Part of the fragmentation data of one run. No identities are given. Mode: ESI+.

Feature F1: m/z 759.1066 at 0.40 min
121.065 365
122.069 47
138.092 226
622.029 999
623.031 117
695.965 43

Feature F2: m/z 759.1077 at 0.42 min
121.065 350
138.092 262
622.028 999
623.033 152
695.973 54

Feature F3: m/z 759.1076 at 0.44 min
121.065 340
138.092 220
622.030 999
623.034 153

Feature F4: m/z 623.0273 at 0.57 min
331.954 60
351.958 42
353.956 36
393.970 128
413.977 82
415.974 93
455.986 123
457.983 38
475.994 143
477.989 282
540.006 754
541.010 95
558.016 257
559.017 38
623.031 999

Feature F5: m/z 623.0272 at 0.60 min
331.955 57
351.960 41
393.972 132
413.978 87
415.973 94
455.989 139
457.983 41
475.994 140
477.989 284
478.987 37
540.006 743
541.008 82
558.018 241
623.031 999

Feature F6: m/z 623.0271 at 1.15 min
289.945 36
331.956 70
351.960 44
393.970 138
413.977 79
415.973 80
455.988 128
457.982 37
475.995 149
477.990 277
540.007 778
541.012 86
558.017 240
623.032 999

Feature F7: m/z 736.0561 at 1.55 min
115.037 119
116.038 42
622.033 120
623.034 50
635.216 56
644.010 999
645.015 157
695.980 44

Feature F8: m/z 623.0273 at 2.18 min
331.953 43
351.960 52
393.971 109
413.976 87
415.972 87
455.986 91
475.994 125
477.989 268
478.989 41
540.006 819
541.009 87
558.017 207
623.032 999

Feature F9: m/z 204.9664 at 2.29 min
84.961 78
89.040 182
99.951 45
104.051 63
107.049 110
116.050 290
117.065 61
120.044 135
133.052 113
134.061 220
144.045 999
145.043 43
148.039 183
162.056 415
168.966 45
174.985 103

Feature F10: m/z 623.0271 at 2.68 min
331.954 70
351.960 51
393.970 136
413.977 91
415.973 100
455.987 118
457.983 37
475.995 135
477.989 288
478.987 36
540.007 767
541.010 74
558.017 235
559.023 34
623.031 999

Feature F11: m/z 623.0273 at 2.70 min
331.953 54
351.961 44
393.970 134
413.979 85
415.973 76
455.987 126
457.982 37
475.994 111
477.989 263
478.993 36
540.006 776
541.009 78
558.016 235
623.032 999

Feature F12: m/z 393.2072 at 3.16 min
58.961 127
84.960 72
86.096 63
102.054 66
120.080 178
126.062 57
240.081 74
247.930 56
249.133 62
255.143 54
297.994 68
359.130 89
393.210 999

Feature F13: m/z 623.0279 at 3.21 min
331.954 67
351.959 61
353.956 42
393.971 134
413.978 95
415.974 108
455.987 148
457.985 44
475.995 170
477.990 292
540.006 813
541.007 81
558.017 256
623.032 999

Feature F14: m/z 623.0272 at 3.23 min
331.952 43
351.961 43
393.971 125
413.976 95
415.973 87
455.988 126
457.982 41
475.994 153
477.990 261
540.005 771
541.008 85
558.017 250
623.032 999

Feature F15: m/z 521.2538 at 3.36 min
84.045 38
148.041 37
288.149 101
330.274 38
332.139 92
345.875 35
459.271 38
521.259 999

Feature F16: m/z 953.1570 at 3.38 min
332.140 999
333.143 224
622.027 113

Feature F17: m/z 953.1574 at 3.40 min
332.141 999
333.144 176
622.026 143

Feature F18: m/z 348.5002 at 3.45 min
200.098 120
247.026 113
249.025 71
250.935 72
330.101 999
331.104 393
332.102 167
333.098 54

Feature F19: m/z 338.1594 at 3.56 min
124.076 751
196.096 420
205.105 531
223.103 475
280.939 400
310.918 420
336.154 475
338.163 999

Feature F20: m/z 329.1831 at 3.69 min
124.073 57
127.042 54
163.079 64
165.019 87
191.058 76
202.873 75
203.062 87
204.070 152
214.077 55
231.090 169
244.916 72
245.109 518
262.927 88
268.147 139
280.937 62
288.152 999
289.157 70
314.129 104

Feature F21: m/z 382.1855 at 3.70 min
89.059 32
115.957 129
133.972 33
147.119 30
151.980 32
164.073 38
167.079 32
177.115 40
232.927 33
313.150 40
357.671 39
379.177 42
379.682 103
380.181 45
382.188 999

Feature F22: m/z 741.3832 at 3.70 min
524.143 12
622.029 52
741.388 999

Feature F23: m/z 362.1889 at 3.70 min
89.060 139
120.081 116
177.115 90
178.114 93
180.101 155
217.104 94
241.937 91
266.956 91
278.864 84
344.107 124
359.686 227
362.194 999

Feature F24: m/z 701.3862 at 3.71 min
86.097 12
521.244 13
562.838 9
644.012 34
646.033 10
698.365 44
701.392 999

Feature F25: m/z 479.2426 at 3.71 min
89.062 65
282.114 43
476.240 161
476.743 62
477.227 45
479.247 999

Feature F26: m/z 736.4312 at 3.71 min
133.086 125
567.365 79
622.019 207
622.067 86
644.008 999

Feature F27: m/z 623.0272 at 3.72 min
289.942 50
331.955 72
351.961 46
353.954 37
393.971 163
413.978 102
415.972 96
455.987 142
457.982 44
475.994 159
477.989 265
478.990 38
540.006 773
541.010 111
558.017 243
623.033 999

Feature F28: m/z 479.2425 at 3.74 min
89.060 95
120.080 51
136.078 53
203.027 44
243.135 47
343.918 50
389.046 54
410.812 46
476.231 201
477.242 120
479.246 999

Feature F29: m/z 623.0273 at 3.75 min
289.943 38
331.955 55
351.960 38
393.972 152
413.977 95
415.973 95
455.988 138
457.983 54
475.993 152
477.990 279
540.006 848
541.010 88
558.017 277
623.031 999

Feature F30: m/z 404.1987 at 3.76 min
117.961 32
128.071 34
133.088 34
164.983 37
270.128 28
401.195 46
401.700 35
404.204 999

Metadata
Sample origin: Homo sapiens
Mass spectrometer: maXis
Sample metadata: clinical group: Crohn's disease; material: feces
Project: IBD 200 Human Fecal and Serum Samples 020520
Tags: human, fecal, IBD
Accession: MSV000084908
